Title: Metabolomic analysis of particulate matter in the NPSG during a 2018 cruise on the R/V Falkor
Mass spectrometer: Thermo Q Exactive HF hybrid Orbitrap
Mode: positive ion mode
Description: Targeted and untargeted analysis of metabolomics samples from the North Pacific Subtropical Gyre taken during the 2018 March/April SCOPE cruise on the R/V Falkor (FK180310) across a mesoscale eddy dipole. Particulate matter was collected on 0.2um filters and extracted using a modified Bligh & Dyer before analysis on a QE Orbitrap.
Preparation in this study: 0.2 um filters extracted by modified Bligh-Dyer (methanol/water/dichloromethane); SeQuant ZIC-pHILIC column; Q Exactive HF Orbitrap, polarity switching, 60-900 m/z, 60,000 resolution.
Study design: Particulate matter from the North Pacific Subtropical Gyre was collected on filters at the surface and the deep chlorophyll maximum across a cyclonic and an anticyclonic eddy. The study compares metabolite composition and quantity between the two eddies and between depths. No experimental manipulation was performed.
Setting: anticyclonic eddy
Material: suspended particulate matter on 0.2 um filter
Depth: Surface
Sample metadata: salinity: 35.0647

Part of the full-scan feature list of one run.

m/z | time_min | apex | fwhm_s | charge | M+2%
168.066 | 2.24 | 5.5e5 | 172 | - | -
130.086 | 2.24 | 3.4e5 | 293 | - | -
181.031 | 2.24 | 3.1e5 | 29 | 1 | -
182.118 | 2.26 | 9.9e5 | 28 | 1 | -
200.128 | 2.26 | 3.1e5 | 36 | - | -
312.041 | 2.37 | 1.3e6 | 330 | 1 | -
260.113 | 2.43 | 9.6e5 | 20 | 1 | -
123.056 | 2.49 | 4.5e5 | 23 | - | -
92.037 | 2.75 | 1.0e6 | 332 | - | -
123.081 | 2.90 | 2.7e6 | 487 | - | -
121.101 | 2.90 | 5.6e5 | 482 | - | -
153.091 | 2.90 | 4.4e5 | 488 | - | -
97.065 | 2.92 | 1.5e6 | 486 | - | -
115.076 | 2.92 | 6.2e5 | 478 | 1 | -
170.118 | 2.92 | 5.4e5 | 53 | 1 | -
188.128 | 2.92 | 4.3e5 | 51 | - | -
141.091 | 2.92 | 3.7e5 | 487 | - | -
252.109 | 2.92 | 3.4e5 | 17 | - | -
146.980 | 2.98 | 1.3e6 | 171 | 1 | -
144.982 | 3.02 | 2.8e6 | 169 | 1 | -
121.040 | 3.13 | 1.1e6 | 19 | 1 | -
139.050 | 3.15 | 7.2e5 | 19 | 1 | -
171.084 | 3.16 | 2.3e6 | 15 | 1 | -
153.074 | 3.16 | 1.5e6 | 17 | 1 | -
124.040 | 3.22 | 1.3e6 | 20 | 1 | -
150.113 | 3.24 | 5.8e5 | 20 | - | -
87.092 | 3.34 | 1.7e6 | 4 | - | -
111.092 | 3.34 | 1.4e6 | 4 | - | -
113.108 | 3.34 | 7.5e5 | 4 | - | -
97.077 | 3.34 | 7.4e5 | 4 | - | -
109.065 | 3.34 | 6.5e5 | 332 | - | -
109.076 | 3.34 | 4.8e5 | 4 | - | -
98.072 | 3.34 | 4.4e5 | 4 | - | -
129.102 | 3.34 | 3.7e5 | 4 | - | -
140.082 | 3.34 | 3.3e5 | 5 | - | -
214.065 | 3.36 | 3.5e5 | 28 | - | -
181.127 | 3.48 | 3.8e5 | 21 | - | -
273.089 | 3.53 | 3.5e5 | 16 | - | -
268.104 | 3.57 | 3.3e6 | 16 | 1 | -
338.342 | 3.57 | 1.1e6 | 473 | 1 | -
282.279 | 3.57 | 4.2e5 | 283 | - | -
139.075 | 3.59 | 6.1e5 | 486 | - | -
138.056 | 3.83 | 3.8e7 | 15 | 1 | -
136.062 | 3.83 | 6.7e6 | 15 | 1 | -
137.059 | 3.83 | 6.7e5 | 15 | - | -
388.037 | 3.83 | 6.5e5 | 15 | - | -
139.053 | 3.83 | 5.1e5 | 15 | - | -
114.067 | 4.03 | 6.7e5 | 14 | - | -
181.102 | 4.17 | 4.9e5 | 18 | - | -
218.139 | 4.21 | 3.8e5 | 30 | - | -
137.046 | 4.23 | 8.8e5 | 21 | - | -
139.058 | 4.32 | 1.4e6 | 16 | 1 | -
120.081 | 4.36 | 7.7e5 | 21 | 1 | -
166.086 | 4.38 | 9.0e5 | 26 | 1 | -
154.053 | 4.41 | 8.1e5 | 16 | - | -
174.022 | 4.50 | 7.5e5 | 15 | - | -
186.113 | 4.58 | 3.0e5 | 34 | - | -
99.045 | 4.61 | 4.8e5 | 482 | - | -
137.096 | 4.64 | 5.5e5 | 486 | - | -
137.046 | 4.79 | 2.0e6 | 20 | 1 | -
61.040 | 4.79 | 1.4e6 | 35 | - | -
112.051 | 4.81 | 1.8e6 | 20 | - | -
196.108 | 4.82 | 3.1e5 | 27 | - | -
144.102 | 5.00 | 4.0e6 | 18 | 1 | -
130.159 | 5.08 | 3.8e5 | 24 | - | -
132.102 | 5.12 | 7.7e6 | 22 | 1 | -
206.139 | 5.12 | 4.3e5 | 25 | - | -
384.109 | 5.12 | 3.4e5 | 23 | - | -
207.170 | 5.14 | 4.0e5 | 14 | - | -
326.056 | 5.17 | 5.2e5 | 23 | - | -
151.144 | 5.18 | 1.2e7 | 14 | 1 | -
401.125 | 5.18 | 5.1e6 | 15 | 1 | -
157.097 | 5.18 | 7.2e5 | 22 | - | -
76.076 | 5.20 | 9.9e7 | 21 | 1 | -
77.073 | 5.21 | 3.8e5 | 21 | - | -
162.113 | 5.30 | 6.2e5 | 25 | 1 | -
127.073 | 5.38 | 2.8e6 | 17 | 1 | -
233.090 | 5.38 | 4.0e5 | 12 | - | -
117.049 | 5.40 | 1.1e7 | 15 | 1 | 2
90.092 | 5.40 | 8.2e5 | 14 | - | -
112.051 | 5.41 | 2.9e6 | 16 | 1 | 2
184.064 | 5.43 | 4.0e5 | 16 | - | -
106.087 | 5.44 | 3.7e5 | 23 | - | -
181.012 | 5.55 | 3.4e7 | 21 | 1 | -
204.123 | 5.55 | 1.8e6 | 24 | - | -
179.005 | 5.55 | 1.6e6 | 21 | - | -
334.186 | 5.55 | 5.3e5 | 435 | 1 | -
83.061 | 5.56 | 1.9e6 | 560 | - | -
353.936 | 5.56 | 7.7e5 | 239 | - | -
180.008 | 5.56 | 6.8e5 | 20 | - | -
292.176 | 5.56 | 3.4e5 | 436 | - | -
322.186 | 5.56 | 3.1e5 | 435 | - | -
193.155 | 5.65 | 4.8e5 | 14 | - | -
211.133 | 5.67 | 4.2e5 | 489 | - | -
152.057 | 5.67 | 3.5e5 | 22 | - | -
123.100 | 5.68 | 5.0e5 | 248 | - | -
179.107 | 5.68 | 3.6e5 | 483 | - | -
248.149 | 5.68 | 3.6e5 | 435 | - | -
141.066 | 5.70 | 1.0e6 | 18 | 1 | -
133.099 | 5.73 | 4.1e5 | 23 | - | -
86.097 | 5.73 | 3.3e5 | 26 | - | -
61.040 | 5.74 | 8.5e5 | 12 | - | -
118.086 | 5.77 | 2.0e8 | 21 | 1 | -
124.100 | 5.77 | 2.3e7 | 20 | - | -
119.084 | 5.77 | 7.5e5 | 20 | - | -
123.097 | 5.77 | 5.9e5 | 20 | - | -
278.160 | 5.79 | 4.3e5 | 476 | - | -
355.934 | 5.80 | 3.6e5 | 237 | - | -
290.160 | 5.85 | 3.6e5 | 479 | - | -
137.046 | 5.91 | 6.6e5 | 22 | - | -
153.077 | 6.02 | 1.2e6 | 23 | - | -
111.081 | 6.02 | 1.1e6 | 490 | - | -
92.037 | 6.03 | 9.7e5 | 149 | - | -
141.031 | 6.09 | 3.7e5 | 44 | - | -
127.076 | 6.09 | 3.4e5 | 183 | - | -
205.097 | 6.20 | 4.6e5 | 21 | - | -
347.145 | 6.22 | 5.9e5 | 21 | 1 | -
160.097 | 6.23 | 2.1e6 | 19 | 1 | -
188.071 | 6.23 | 5.6e5 | 21 | 1 | -
138.055 | 6.31 | 1.6e7 | 20 | 1 | -
186.113 | 6.41 | 3.3e5 | 28 | - | -
112.051 | 6.51 | 5.3e5 | 19 | - | -
158.081 | 6.55 | 3.4e5 | 25 | - | -
175.108 | 6.57 | 7.6e5 | 23 | - | -
185.092 | 6.61 | 5.2e5 | 17 | - | -
170.118 | 6.63 | 8.4e5 | 20 | 1 | -
168.066 | 6.63 | 6.3e5 | 153 | - | -
209.084 | 6.66 | 6.8e5 | 18 | - | -
152.057 | 6.67 | 1.6e7 | 16 | 1 | 1
155.054 | 6.67 | 7.5e6 | 16 | 1 | -
174.039 | 6.67 | 1.1e6 | 16 | 1 | -
163.116 | 6.67 | 5.5e5 | 17 | - | -
285.145 | 6.67 | 5.4e5 | 18 | 1 | -
139.050 | 6.69 | 6.9e5 | 31 | - | -
177.036 | 6.69 | 5.6e5 | 16 | - | -
153.054 | 6.69 | 3.8e5 | 26 | - | -
162.113 | 6.74 | 6.8e6 | 17 | - | -
146.118 | 6.80 | 4.8e5 | 18 | - | -
62.061 | 6.83 | 4.5e6 | 442 | 1 | -
236.149 | 6.83 | 1.9e6 | 19 | 1 | -
148.097 | 6.84 | 3.9e6 | 18 | 1 | -
173.092 | 6.86 | 4.5e5 | 17 | - | -
104.071 | 6.90 | 1.1e6 | 401 | - | -
180.102 | 6.90 | 1.1e6 | 18 | 1 | -
121.032 | 6.92 | 2.2e7 | 15 | 1 | 5
165.058 | 6.92 | 4.1e6 | 15 | 1 | 4
147.047 | 6.92 | 2.1e6 | 16 | 1 | -
171.113 | 6.95 | 7.8e5 | 505 | 1 | -
166.086 | 6.96 | 3.6e5 | 17 | - | -
160.097 | 6.98 | 5.4e6 | 17 | 1 | -
72.081 | 7.01 | 4.5e5 | 21 | - | -
122.081 | 7.06 | 2.0e6 | 15 | 1 | -
126.137 | 7.07 | 7.7e5 | 18 | - | -
80.132 | 7.13 | 3.0e5 | 18 | - | -
181.031 | 7.15 | 8.3e5 | 96 | - | -
155.082 | 7.28 | 9.1e6 | 15 | 1 | -
178.107 | 7.33 | 3.2e5 | 16 | - | -
158.118 | 7.44 | 4.1e5 | 20 | - | -
116.071 | 7.45 | 5.1e6 | 16 | 1 | -
123.115 | 7.50 | 3.6e6 | 15 | 1 | -
122.109 | 7.50 | 8.2e5 | 16 | - | -
70.066 | 7.50 | 5.7e5 | 17 | - | -
207.069 | 7.50 | 3.9e5 | 15 | - | -
77.110 | 7.54 | 3.1e5 | 15 | - | -
184.956 | 7.57 | 5.6e5 | 30 | 1 | -
225.983 | 7.59 | 1.4e6 | 31 | - | -
143.082 | 7.59 | 1.3e6 | 35 | - | -
227.980 | 7.65 | 1.5e6 | 33 | - | -
186.954 | 7.65 | 6.2e5 | 31 | - | -
246.097 | 7.65 | 5.8e5 | 17 | 1 | -
143.049 | 7.68 | 3.5e5 | 113 | - | -
106.087 | 7.69 | 5.7e5 | 16 | - | -
144.102 | 7.72 | 2.9e6 | 16 | 1 | -
123.041 | 7.85 | 1.6e7 | 129 | 1 | 14
141.051 | 7.85 | 2.3e6 | 116 | 1 | -
124.041 | 7.85 | 1.9e6 | 132 | 1 | -
82.014 | 7.85 | 9.4e5 | 106 | - | -
97.992 | 7.85 | 8.6e5 | 127 | - | -
166.046 | 7.85 | 6.2e5 | 110 | - | -
100.025 | 7.85 | 6.1e5 | 86 | - | -
161.063 | 7.85 | 3.0e5 | 17 | - | -
164.067 | 7.88 | 8.2e6 | 124 | 1 | 15
139.018 | 7.88 | 1.1e6 | 120 | - | -
165.068 | 7.89 | 8.6e5 | 119 | 1 | -
166.086 | 7.89 | 5.8e5 | 17 | 1 | -
132.102 | 7.92 | 2.7e7 | 17 | 1 | -
94.546 | 7.94 | 3.2e5 | 13 | - | -
61.040 | 7.95 | 1.1e6 | 151 | - | -
268.015 | 7.95 | 7.9e5 | 394 | - | -
250.988 | 7.97 | 1.1e7 | 394 | 1 | -
265.004 | 7.97 | 7.8e5 | 399 | - | -
160.097 | 8.00 | 1.4e6 | 29 | 1 | -
94.546 | 8.03 | 3.0e5 | 23 | - | -
148.043 | 8.04 | 3.5e5 | 14 | - | -
193.090 | 8.16 | 1.4e6 | 10 | 1 | 6
131.070 | 8.16 | 5.0e5 | 12 | - | -
94.546 | 8.16 | 3.6e5 | 11 | - | -
87.092 | 8.21 | 1.3e6 | 4 | - | -
63.027 | 8.21 | 3.7e5 | 15 | - | -
101.071 | 8.21 | 3.7e5 | 5 | - | -
138.055 | 8.21 | 3.6e5 | 4 | - | -
135.047 | 8.22 | 8.3e7 | 17 | 1 | 5
162.113 | 8.22 | 5.5e6 | 23 | 1 | -
136.047 | 8.24 | 6.0e5 | 17 | - | -
271.129 | 8.24 | 5.5e5 | 17 | - | -
179.074 | 8.25 | 3.2e6 | 20 | - | -
92.037 | 8.28 | 7.2e5 | 70 | - | -
146.118 | 8.31 | 2.7e6 | 19 | 1 | -
129.066 | 8.33 | 2.8e6 | 16 | 1 | -
94.546 | 8.44 | 3.5e5 | 25 | - | -
236.149 | 8.61 | 2.2e6 | 15 | 1 | -
246.097 | 8.61 | 9.5e5 | 22 | 1 | -
259.129 | 8.73 | 7.0e5 | 11 | 1 | -
212.095 | 8.76 | 2.4e6 | 190 | - | -
148.106 | 8.81 | 2.1e6 | 21 | 1 | -
149.063 | 8.82 | 3.9e5 | 15 | - | -
165.133 | 8.85 | 4.6e5 | 21 | 1 | -
94.546 | 8.90 | 3.7e5 | 33 | - | -
74.097 | 8.97 | 1.4e7 | 7 | 1 | -
176.128 | 8.99 | 7.4e5 | 17 | 1 | -
116.119 | 9.07 | 3.1e5 | 10 | - | -
135.048 | 9.13 | 6.9e5 | 5 | - | -
116.107 | 9.21 | 6.8e5 | 7 | - | -
269.125 | 9.21 | 3.3e5 | 7 | - | -
186.160 | 9.21 | 3.1e5 | 7 | - | -
104.107 | 9.22 | 2.0e7 | 6 | 1 | -
252.144 | 9.22 | 3.6e6 | 11 | 1 | 2
711.070 | 9.27 | 9.5e6 | 52 | 1 | -
709.073 | 9.27 | 4.7e6 | 52 | - | -
179.041 | 9.27 | 1.3e6 | 53 | - | -
707.076 | 9.27 | 1.1e6 | 52 | - | -
721.055 | 9.27 | 7.0e5 | 52 | 1 | 23
718.059 | 9.27 | 4.0e5 | 45 | - | -
713.067 | 9.28 | 1.1e7 | 52 | - | -
285.047 | 9.28 | 8.3e5 | 51 | - | -
101.108 | 9.28 | 3.7e5 | 6 | - | -
495.063 | 9.28 | 3.2e5 | 35 | - | -
338.050 | 9.30 | 3.2e6 | 54 | - | -
340.047 | 9.30 | 2.7e6 | 54 | - | -
336.053 | 9.30 | 1.6e6 | 54 | - | -
177.044 | 9.30 | 1.3e6 | 55 | - | -
553.059 | 9.30 | 1.2e6 | 31 | - | -
342.044 | 9.30 | 1.1e6 | 54 | - | -
554.057 | 9.30 | 1.1e6 | 38 | - | -
121.068 | 9.30 | 1.0e6 | 5 | - | -
551.062 | 9.30 | 9.8e5 | 30 | - | -
287.044 | 9.30 | 5.5e5 | 53 | - | -
181.038 | 9.30 | 4.4e5 | 53 | - | -
201.123 | 9.30 | 4.0e5 | 6 | - | -
132.077 | 9.30 | 3.6e5 | 4 | - | -
339.048 | 9.30 | 3.5e5 | 39 | - | -
446.054 | 9.31 | 1.9e6 | 47 | - | -
245.113 | 9.31 | 1.8e6 | 8 | - | -
444.057 | 9.31 | 1.6e6 | 49 | 1 | -
391.053 | 9.31 | 8.3e5 | 51 | - | -
283.050 | 9.31 | 5.4e5 | 52 | - | -
503.051 | 9.31 | 4.3e5 | 39 | - | -
450.048 | 9.31 | 4.3e5 | 48 | - | -
389.056 | 9.31 | 3.4e5 | 53 | - | -
660.064 | 9.31 | 3.4e5 | 44 | - | -
555.056 | 9.33 | 6.6e5 | 37 | - | -
127.087 | 9.33 | 5.3e5 | 5 | - | -
550.063 | 9.33 | 5.2e5 | 41 | - | -
137.063 | 9.34 | 1.4e6 | 4 | 1 | -
115.087 | 9.34 | 1.1e6 | 4 | 1 | -
103.087 | 9.34 | 7.8e5 | 4 | - | -
130.098 | 9.34 | 3.3e5 | 5 | - | -
874.074 | 9.36 | 3.3e5 | 31 | - | -
715.064 | 9.38 | 9.1e6 | 52 | 1 | 55
714.065 | 9.38 | 1.6e6 | 39 | - | -
552.060 | 9.38 | 1.3e6 | 39 | - | -
497.060 | 9.38 | 9.1e5 | 42 | - | -
501.054 | 9.38 | 8.8e5 | 40 | - | -
710.071 | 9.38 | 6.7e5 | 42 | - | -
442.060 | 9.38 | 5.8e5 | 49 | - | -
605.063 | 9.38 | 4.9e5 | 28 | 1 | 91
556.054 | 9.38 | 4.2e5 | 31 | - | -
195.010 | 9.38 | 4.0e5 | 62 | - | -
658.067 | 9.38 | 3.5e5 | 47 | - | -
82.538 | 9.38 | 3.3e5 | 32 | - | -
719.058 | 9.39 | 2.0e6 | 53 | - | -
448.051 | 9.39 | 1.1e6 | 48 | - | -
499.057 | 9.39 | 1.1e6 | 42 | - | -
60.064 | 9.39 | 1.1e6 | 6 | - | -
393.050 | 9.39 | 8.0e5 | 51 | - | -
94.546 | 9.39 | 4.7e5 | 63 | - | -
60.058 | 9.39 | 3.2e5 | 6 | - | -
92.037 | 9.41 | 4.9e5 | 8 | - | -
395.048 | 9.41 | 4.0e5 | 53 | - | -
179.074 | 9.47 | 3.8e6 | 21 | 1 | 5
152.983 | 9.47 | 2.2e6 | 64 | - | -
170.994 | 9.47 | 9.5e5 | 61 | - | -
172.991 | 9.47 | 7.7e5 | 62 | - | -
156.978 | 9.47 | 4.4e5 | 66 | - | -
194.010 | 9.49 | 3.7e6 | 68 | - | -
198.004 | 9.49 | 7.5e5 | 67 | - | -
117.055 | 9.50 | 3.6e5 | 22 | - | -
207.984 | 9.50 | 3.0e5 | 60 | 1 | 41
154.980 | 9.52 | 1.8e6 | 65 | - | -
156.984 | 9.52 | 1.2e6 | 62 | - | -
115.958 | 9.52 | 5.2e5 | 41 | - | -
158.981 | 9.52 | 4.1e5 | 58 | - | -
164.960 | 9.52 | 3.9e5 | 59 | 1 | 105
196.007 | 9.55 | 3.0e6 | 67 | - | -
198.011 | 9.55 | 1.1e6 | 51 | 1 | 31
289.930 | 9.55 | 7.3e5 | 27 | - | -
287.932 | 9.55 | 4.8e5 | 22 | - | -
291.926 | 9.55 | 4.4e5 | 26 | 1 | 31
269.105 | 9.55 | 3.8e5 | 16 | 1 | -
209.987 | 9.56 | 3.4e5 | 39 | - | -
132.077 | 9.63 | 3.1e6 | 18 | - | -
258.110 | 9.64 | 1.2e6 | 14 | 1 | -
182.033 | 9.67 | 5.9e6 | 20 | 1 | 46
141.007 | 9.67 | 3.5e6 | 17 | 1 | 46
159.017 | 9.67 | 1.0e6 | 20 | 1 | 42
142.007 | 9.67 | 3.9e5 | 18 | - | -
99.980 | 9.67 | 3.1e5 | 17 | 1 | 34
193.053 | 9.69 | 3.8e6 | 17 | 1 | 5
176.092 | 9.69 | 1.2e6 | 12 | - | -
198.997 | 9.69 | 7.3e5 | 5 | 1 | 49
92.037 | 9.69 | 6.4e5 | 289 | - | -
93.074 | 9.69 | 5.4e5 | 12 | - | -
90.056 | 9.69 | 4.5e5 | 14 | - | -
240.023 | 9.69 | 3.6e5 | 26 | - | -
123.041 | 9.73 | 3.6e7 | 204 | 1 | 15
157.074 | 9.73 | 1.0e6 | 18 | 1 | -
143.049 | 9.73 | 8.2e5 | 205 | - | -
84.012 | 9.73 | 4.5e5 | 202 | - | -
111.069 | 9.73 | 3.5e5 | 18 | - | -
183.029 | 9.75 | 9.8e5 | 199 | - | -
140.004 | 9.75 | 5.1e5 | 198 | - | -
156.077 | 9.75 | 3.4e5 | 17 | - | -
165.067 | 9.79 | 1.7e6 | 203 | - | -
126.022 | 9.79 | 1.0e6 | 19 | - | -
225.021 | 9.79 | 7.6e5 | 199 | 1 | 28
197.009 | 9.79 | 7.3e5 | 200 | - | -
199.042 | 9.79 | 5.4e5 | 200 | - | -
269.011 | 9.79 | 3.4e5 | 199 | 1 | -
181.031 | 9.81 | 3.7e6 | 199 | - | -
239.022 | 9.81 | 6.2e5 | 198 | - | -
313.001 | 9.81 | 6.1e5 | 198 | - | -
124.041 | 9.82 | 4.6e6 | 204 | 1 | -
82.014 | 9.82 | 2.2e6 | 203 | 1 | -
155.982 | 9.82 | 5.3e5 | 200 | - | -
141.051 | 9.84 | 5.3e6 | 206 | - | -
303.119 | 9.84 | 3.8e5 | 16 | - | -
209.048 | 9.90 | 2.2e6 | 20 | 1 | 4
62.061 | 9.92 | 6.1e6 | 68 | 1 | -
168.066 | 9.96 | 3.0e5 | 401 | - | -
147.076 | 9.98 | 7.0e6 | 15 | 1 | -
130.050 | 9.98 | 4.3e6 | 15 | 1 | -
84.045 | 9.98 | 1.0e6 | 15 | 1 | -
97.065 | 9.99 | 8.1e5 | 562 | - | -
286.113 | 10.01 | 1.1e6 | 16 | 1 | -
372.191 | 10.08 | 8.1e5 | 13 | - | -
360.150 | 10.08 | 5.1e5 | 14 | 1 | -
164.067 | 10.10 | 1.7e7 | 203 | 1 | 15
312.041 | 10.10 | 7.3e5 | 65 | - | -
152.071 | 10.10 | 5.7e5 | 403 | 1 | -
171.113 | 10.10 | 3.9e5 | 310 | 1 | 11
309.041 | 10.10 | 3.7e5 | 121 | - | -
333.129 | 10.11 | 2.5e6 | 14 | 1 | 3
90.056 | 10.17 | 1.7e6 | 13 | 1 | -
100.076 | 10.17 | 4.9e5 | 605 | - | -
104.071 | 10.26 | 9.0e5 | 40 | 1 | -
94.546 | 10.26 | 4.1e5 | 118 | - | -
76.040 | 10.48 | 5.1e5 | 15 | - | -
180.062 | 10.49 | 3.8e5 | 14 | - | -
122.007 | 10.67 | 4.3e5 | 199 | - | -
353.056 | 10.72 | 5.7e5 | 32 | 1 | -
158.015 | 10.78 | 3.9e5 | 200 | - | -
142.052 | 10.82 | 6.9e5 | 204 | - | -
84.045 | 10.87 | 3.7e5 | 17 | - | -
148.061 | 10.89 | 2.6e6 | 14 | 1 | -
367.094 | 10.89 | 9.2e5 | 116 | - | -
130.050 | 10.89 | 5.7e5 | 14 | - | -
372.191 | 10.99 | 5.4e5 | 14 | - | -
83.015 | 11.11 | 3.2e5 | 203 | - | -
198.040 | 11.25 | 3.4e5 | 95 | - | -
166.046 | 11.36 | 9.7e5 | 203 | - | -
94.546 | 11.90 | 3.3e5 | 42 | - | -
100.025 | 11.93 | 1.7e6 | 203 | - | -
62.061 | 12.14 | 4.6e6 | 100 | - | -
180.045 | 12.28 | 3.3e5 | 205 | - | -
296.046 | 12.81 | 8.1e5 | 171 | - | -
111.081 | 12.81 | 6.3e5 | 574 | - | -
312.041 | 12.81 | 5.9e5 | 96 | - | -
94.546 | 13.04 | 3.4e5 | 37 | - | -
292.014 | 13.04 | 3.2e5 | 64 | - | -
333.969 | 13.17 | 6.0e5 | 33 | - | -
137.983 | 13.17 | 4.7e5 | 43 | - | -
236.985 | 13.17 | 3.2e5 | 51 | - | -
317.991 | 13.19 | 2.3e6 | 37 | - | -
250.018 | 13.20 | 7.2e5 | 25 | - | -
135.024 | 13.22 | 7.9e5 | 27 | - | -
822.992 | 13.22 | 7.4e5 | 18 | - | -
596.898 | 13.22 | 5.8e5 | 25 | - | -
407.936 | 13.22 | 3.5e5 | 25 | - | -
711.892 | 13.22 | 3.3e5 | 26 | - | -
114.559 | 13.22 | 3.1e5 | 82 | - | -
